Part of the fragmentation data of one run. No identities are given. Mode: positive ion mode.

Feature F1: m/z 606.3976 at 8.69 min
606.3964 (100), 447.2948 (17), 117.0948 (14), 389.2498 (13), 331.2095 (10), 604.3913 (10), 175.1367 (9), 313.2013 (9), 603.4055 (9), 604.3629 (8), 371.2433 (7), 390.2547 (7), 437.2371 (7), 233.1770 (7), 563.3785 (7), 506.3322 (6), 491.3021 (6), 144.0791 (6), 505.3369 (6), 495.2742 (5), 131.0755 (5), 87.0491 (5)

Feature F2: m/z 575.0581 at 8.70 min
447.2920 (100), 505.3314 (45), 175.1384 (39), 563.3741 (35), 117.0944 (34), 331.2098 (33), 133.0897 (30), 389.2419 (30), 371.2397 (27), 349.1839 (27), 89.0638 (22), 407.2261 (21), 157.1265 (19), 523.3177 (19), 144.0821 (19), 186.1267 (19), 99.0848 (18), 233.1766 (17), 487.3261 (17), 313.2000 (16), 390.2558 (15), 255.1525 (15)

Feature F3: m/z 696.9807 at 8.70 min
693.4742 (100), 117.0949 (46), 693.9772 (36), 175.1372 (31), 694.4796 (25), 447.2872 (23), 670.4576 (21), 389.2130 (20), 157.1240 (20), 447.2576 (19), 621.3824 (19), 389.2482 (19), 99.0844 (19), 639.4217 (16), 505.3289 (16), 115.0816 (16), 679.4420 (16), 233.1776 (14), 639.7570 (13), 157.1071 (13), 563.3449 (12), 87.0494 (12)

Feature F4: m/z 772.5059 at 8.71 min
772.5068 (100), 117.0943 (8), 175.1361 (5), 389.2526 (4), 767.4728 (4), 233.1769 (4), 593.3514 (4), 535.3090 (4), 186.1275 (3), 103.0430 (3), 419.2242 (3), 651.3926 (3), 709.4343 (3), 157.1071 (3), 447.2929 (3), 505.3326 (3), 361.1844 (3), 477.2659 (3), 157.1241 (2), 99.0846 (2), 563.3742 (2), 215.1491 (2)

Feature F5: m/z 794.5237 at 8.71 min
794.5207 (100), 117.0943 (8), 175.1365 (6), 186.1264 (5), 389.2523 (4), 447.2928 (4), 695.4171 (4), 753.4647 (4), 233.1773 (4), 99.0855 (3), 579.3354 (3), 157.1253 (3), 331.2121 (3), 505.3339 (3), 157.1096 (3), 792.5367 (3), 637.3796 (3), 521.2922 (2), 791.8469 (2), 696.4178 (2), 103.0437 (2), 463.2545 (2)

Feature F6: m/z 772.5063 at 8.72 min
772.5075 (100), 117.0950 (8), 175.1361 (6), 186.1266 (5), 447.2950 (4), 157.1054 (4), 157.1245 (3), 477.2669 (3), 709.4354 (3), 389.2533 (3), 99.0844 (3), 767.4766 (3), 651.3942 (3), 593.3517 (3), 233.1762 (3), 103.0432 (3), 535.3051 (3), 331.2111 (3), 505.3335 (3), 419.2280 (2), 361.1850 (2), 563.3796 (2)

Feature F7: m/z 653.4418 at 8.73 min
133.0897 (100), 175.1367 (99), 117.0954 (91), 177.1187 (78), 595.7341 (75), 650.4255 (70), 389.2506 (63), 505.3361 (62), 157.1236 (59), 447.2929 (58), 563.3745 (54), 535.3437 (53), 593.3871 (53), 89.0649 (49), 115.0789 (48), 99.0850 (47), 565.3494 (42), 144.0825 (42), 449.2716 (41), 650.0786 (41), 233.1789 (38), 595.4037 (38)

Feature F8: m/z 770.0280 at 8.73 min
117.0946 (100), 175.1356 (87), 157.1254 (47), 99.0849 (44), 447.2943 (44), 767.4775 (42), 389.2522 (42), 233.1769 (37), 709.4335 (37), 419.2260 (36), 593.3500 (33), 186.1274 (33), 535.3126 (33), 651.3913 (33), 477.2660 (33), 157.1073 (32), 115.0789 (27), 147.0698 (26), 505.3347 (24), 361.1819 (24), 205.1115 (24), 103.0436 (22)

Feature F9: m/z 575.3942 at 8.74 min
389.2476 (100), 117.0933 (78), 505.3342 (68), 447.2901 (63), 331.2066 (59), 87.0495 (53), 175.1368 (47), 349.1898 (42), 563.3690 (41), 133.0917 (40), 115.0778 (36), 573.3612 (35), 573.4340 (32), 313.2006 (30), 407.2304 (29), 465.2684 (27), 418.7551 (26), 314.2007 (26), 360.2103 (25), 523.3181 (24), 476.8038 (23), 197.1214 (23)

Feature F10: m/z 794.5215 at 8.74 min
794.5183 (100), 175.1362 (11), 117.0952 (8), 447.2920 (7), 233.1747 (5), 389.2491 (4), 115.0794 (4), 753.4611 (4), 157.1261 (4), 505.3337 (4), 186.1269 (4), 103.0428 (4), 695.4226 (4), 99.0844 (4), 157.1082 (3), 131.0733 (3), 331.2098 (3), 637.3803 (3), 521.2922 (3), 579.3325 (2), 563.3760 (2), 754.4581 (2)

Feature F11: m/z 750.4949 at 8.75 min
750.4944 (100), 747.8223 (10), 747.4879 (9), 748.1544 (7), 117.0951 (7), 175.1365 (7), 748.4872 (5), 723.4522 (3), 389.2521 (3), 157.1239 (3), 505.3362 (3), 447.2927 (3), 433.2395 (3), 665.4037 (3), 233.1791 (3), 491.2817 (3), 103.0445 (3), 549.3262 (3), 186.1290 (3), 607.3629 (2), 375.1998 (2), 724.4501 (2)

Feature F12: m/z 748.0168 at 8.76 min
117.0953 (100), 175.1360 (84), 447.2961 (50), 99.0843 (45), 433.2410 (45), 549.3253 (41), 233.1781 (41), 607.3681 (40), 723.4532 (38), 313.2005 (36), 389.2511 (35), 157.1061 (33), 186.1279 (32), 161.0833 (32), 103.0440 (31), 157.1261 (31), 115.0812 (30), 665.4119 (29), 491.2858 (26), 505.3319 (26), 331.2105 (20), 133.0887 (20)

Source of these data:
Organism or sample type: Mus musculus
Acquired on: impact
Method: LC-MS C18 positive ESI, maXis Impact
Time: day 10 post-infection
Material: feces
Extract: 50% methanol
Treatment: uninfected control
Infection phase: post
Health: healthy
Latitude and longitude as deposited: 32.84 N, 117.26 W
